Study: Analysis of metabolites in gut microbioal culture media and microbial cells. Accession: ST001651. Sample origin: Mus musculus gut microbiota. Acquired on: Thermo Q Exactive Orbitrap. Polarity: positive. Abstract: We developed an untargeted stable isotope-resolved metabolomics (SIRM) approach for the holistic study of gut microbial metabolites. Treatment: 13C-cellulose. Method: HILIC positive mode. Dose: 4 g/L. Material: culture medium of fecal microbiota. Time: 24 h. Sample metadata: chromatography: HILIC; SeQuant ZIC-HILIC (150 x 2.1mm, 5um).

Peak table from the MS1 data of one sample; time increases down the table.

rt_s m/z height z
365 124.0525 2.3e6 -
365 245.0950 1.3e6 -
365 189.0867 1.1e6 -
365 279.1335 1.0e6 -
365 171.0915 9.5e5 -
366 289.1176 4.9e6 1
366 191.0482 4.2e6 -
366 720.3656 3.7e6 1
366 275.1016 3.6e6 -
366 358.9850 2.7e6 -
366 180.9985 2.0e6 -
366 221.1128 1.9e6 -
366 326.1339 1.7e6 -
366 257.1127 1.6e6 -
366 300.1186 1.6e6 -
366 359.1422 1.5e6 -
366 229.0966 1.3e6 -
366 333.1107 1.2e6 -
366 507.1561 1.1e6 -
366 367.0979 1.0e6 -
366 348.1212 9.0e5 -
366 206.0479 8.7e5 -
366 169.0757 8.7e5 -
366 341.0283 8.3e5 -
366 415.2173 5.4e5 -
368 360.6864 5.3e6 -
368 259.0742 5.2e6 -
368 261.1439 3.0e6 -
368 132.0114 3.0e6 -
368 74.0971 2.8e6 -
368 422.1938 1.6e6 -
368 231.1104 1.6e6 -
368 450.1352 1.6e6 -
368 217.1179 1.5e6 -
368 229.1179 1.5e6 -
368 399.0703 1.4e6 -
368 269.1127 1.3e6 -
368 396.0164 1.3e6 -
368 271.1282 1.2e6 -
368 315.9795 1.0e6 -
368 213.0867 8.7e5 -
368 168.0653 8.7e5 -
368 291.9793 8.5e5 -
368 321.9357 8.4e5 -
368 296.1335 7.2e5 -
368 241.1178 6.1e5 -
368 390.1795 5.9e5 -
368 364.1521 5.7e5 -
368 314.0176 5.0e5 -
369 286.0230 2.7e6 -
369 288.0296 2.5e6 -
369 196.0602 1.4e6 -
369 215.0848 1.4e6 -
369 502.2489 1.2e6 -
369 169.0606 1.1e6 -
369 201.0867 1.1e6 -
369 328.1495 1.0e6 -
369 187.0710 9.5e5 -
369 360.0054 9.3e5 -
369 362.0117 8.2e5 -
369 344.1262 7.7e5 -
369 177.0690 7.2e5 -
369 239.1134 7.1e5 -
369 318.0423 6.9e5 -
369 203.0385 6.9e5 -
369 102.1280 5.9e5 -
369 314.1702 5.6e5 -
369 267.1082 5.3e5 -
369 154.0861 5.1e5 -
369 258.1081 4.6e5 -
369 348.1756 4.6e5 -
369 278.1340 4.6e5 -
369 357.2122 4.6e5 -
371 224.0774 5.2e6 1
371 234.0968 2.9e6 1
371 381.1871 2.8e6 1
371 154.0497 2.4e6 -
371 164.0373 2.2e6 -
371 197.0581 2.1e6 -
371 160.0425 1.7e6 -
371 431.2128 1.4e6 -
371 253.1290 1.3e6 -
371 294.0569 1.3e6 -
371 155.0448 1.3e6 -
371 295.1281 1.2e6 -
371 195.1125 1.0e6 -
371 276.0642 9.8e5 -
371 227.1022 9.3e5 -
371 190.1071 8.7e5 -
371 172.0714 8.6e5 -
371 161.0377 8.0e5 -
371 236.0583 7.9e5 -
371 376.1526 7.2e5 -
371 315.1111 6.7e5 -
371 157.0970 6.0e5 -
371 429.1563 5.8e5 -
371 291.0459 5.6e5 -
371 114.0552 5.2e5 -
371 717.2839 4.8e5 -
372 133.0317 4.4e6 -
372 177.0326 2.8e6 -
372 401.2020 1.8e6 1
372 289.1388 1.5e6 -
372 194.0479 1.5e6 -
372 427.1492 1.4e6 -
372 104.0532 1.2e6 -
372 128.0706 1.2e6 -
372 162.0217 1.1e6 -
372 188.0486 1.1e6 -
372 135.1015 9.0e5 -
372 201.1230 8.7e5 -
372 226.1182 8.0e5 -
372 158.0810 6.8e5 -
372 70.0656 6.0e5 -
372 260.0776 6.0e5 -
372 304.1495 5.8e5 -
372 112.0759 5.6e5 -
372 188.1391 5.5e5 -
372 170.0923 5.3e5 -
372 110.0715 5.3e5 -
372 169.0969 5.1e5 -
372 234.0364 4.9e5 -
372 247.1284 4.9e5 -
372 312.1769 4.7e5 -
372 272.0072 4.6e5 -
373 119.0163 2.2e6 -
373 203.0846 1.7e6 -
373 88.0762 1.7e6 -
373 143.0450 1.7e6 -
373 347.1917 1.3e6 -
373 139.1229 7.2e5 -
373 131.0452 6.6e5 -
373 167.0813 6.0e5 -
373 180.1316 5.6e5 -
373 122.0965 5.4e5 -
373 204.0865 5.0e5 -
375 100.0397 4.3e6 -
375 145.0065 2.1e6 -
375 173.0555 1.6e6 -
375 145.0607 1.3e6 -
375 275.0691 1.1e6 -
375 285.0389 6.7e5 -
375 175.0712 6.3e5 -
375 245.1128 5.7e5 -
376 115.0868 3.1e6 -
376 242.1494 1.0e6 -
376 131.0815 8.8e5 -
376 160.0603 5.4e5 -
376 164.0452 5.1e5 -
376 280.1388 4.8e5 -
378 302.1340 2.2e6 1
378 237.0865 2.0e6 -
378 225.0865 1.8e6 -
378 203.1388 6.7e5 -
378 216.1078 4.9e5 -
378 182.0479 4.8e5 -
378 238.0932 4.7e5 -
379 100.0397 5.5e6 -
379 260.1963 4.5e6 1
379 118.0501 2.5e6 -
379 90.0554 2.0e6 -
379 288.1912 1.1e6 -
379 133.0607 8.8e5 -
379 101.0237 8.2e5 -
379 175.0170 6.0e5 -
379 181.0605 5.7e5 -
381 188.0915 2.7e6 -
381 171.0762 2.5e6 -
381 160.0061 2.5e6 -
381 126.0550 1.5e6 -
381 238.0793 1.3e6 -
381 389.2206 8.0e5 1
381 238.6520 5.0e5 -
381 261.1549 4.8e5 -
382 188.0703 5.1e6 1
382 74.0971 4.8e6 1
382 213.0981 1.3e6 -
382 221.0955 1.3e6 -
382 333.1761 1.3e6 1
382 159.0915 1.3e6 -
382 255.1446 1.2e6 -
382 331.1603 1.2e6 -
382 70.0659 9.7e5 -
382 263.1133 9.4e5 -
382 219.0796 9.3e5 -
382 138.0912 9.1e5 -
382 146.0599 9.0e5 -
382 113.1076 8.6e5 -
382 253.1056 8.3e5 -
382 111.0919 6.1e5 -
382 326.1815 5.5e5 -
382 258.1807 4.9e5 -
382 169.0857 4.6e5 -
382 223.1073 4.5e5 -
383 115.0868 4.5e6 1
383 212.1390 2.5e6 1
383 148.0756 1.4e6 -
383 226.1546 8.3e5 -
383 235.0822 7.9e5 -
383 239.1385 7.4e5 -
